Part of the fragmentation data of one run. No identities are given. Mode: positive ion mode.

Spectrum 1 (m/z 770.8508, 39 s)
160.949:100, 158.951:61, 340.906:43, 232.901:33, 234.899:31, 143.922:26, 342.902:20, 338.906:20, 161.933:17, 141.925:17, 126.896:17, 285.905:16, 91.893:12, 346.821:11, 249.928:11, 124.897:11, 287.902:10, 240.816:8, 230.904:8, 753.309:7, 629.055:6, 706.809:6, 239.073:6, 91.888:6, 107.140:5

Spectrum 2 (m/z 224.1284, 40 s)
224.127:100, 165.055:38, 93.070:29, 121.065:17, 165.091:15, 192.115:14, 134.073:12, 105.070:10, 79.054:9, 91.054:7, 155.975:4, 189.040:4, 143.034:3, 206.118:3, 119.049:3, 121.084:3, 200.973:3, 98.096:2, 206.132:2, 150.027:2, 177.957:2, 95.049:2, 174.104:2, 206.154:2, 137.965:2, 164.107:2, 161.045:2, 115.039:2

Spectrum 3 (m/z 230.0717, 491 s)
213.069:100, 230.072:64, 212.238:33, 85.101:5

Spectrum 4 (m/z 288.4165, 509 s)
106.086:100, 88.076:49, 85.101:6, 270.279:5

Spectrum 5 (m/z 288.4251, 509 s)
106.086:100, 88.076:48, 85.101:7, 270.279:5

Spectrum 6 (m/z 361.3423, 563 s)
299.314:100, 298.275:96, 109.101:73, 315.273:68, 315.241:62, 209.079:59, 123.080:56, 125.096:49, 95.086:48, 109.065:47, 88.076:47, 121.101:47, 89.079:45, 245.228:43, 111.081:42, 272.936:40

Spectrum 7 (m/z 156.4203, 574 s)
113.107:100, 96.081:15, 139.123:4

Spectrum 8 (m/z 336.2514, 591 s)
336.254:100, 123.081:11, 121.102:9, 89.060:9, 151.065:9, 149.060:8, 164.813:8, 295.132:8, 153.091:7, 150.064:7, 319.153:7, 90.977:6, 247.088:6, 80.948:6, 79.918:6, 79.913:5

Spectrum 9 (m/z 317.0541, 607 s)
317.054:100, 268.199:12, 123.081:10, 285.090:9, 121.101:9, 106.086:8, 95.086:8, 250.188:7, 88.076:6, 137.097:6, 91.891:5, 119.086:5, 113.060:5, 81.070:5, 91.885:4, 146.915:4, 97.065:4, 147.045:4, 147.080:4, 80.948:4, 163.190:4

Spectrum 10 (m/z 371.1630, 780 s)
124.087:100, 371.163:94, 125.091:42, 90.977:15, 268.265:9, 297.335:8, 319.876:6, 271.240:6, 220.934:4, 234.913:4, 308.289:3, 91.893:3, 248.170:3, 112.112:3, 235.201:2

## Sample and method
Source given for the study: Ocean Environmental Samples
MS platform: Q Exactive
Sample: method: Q Exactive LC-MS
Data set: 220420 PlumesBlooms EnvMetabOrbi
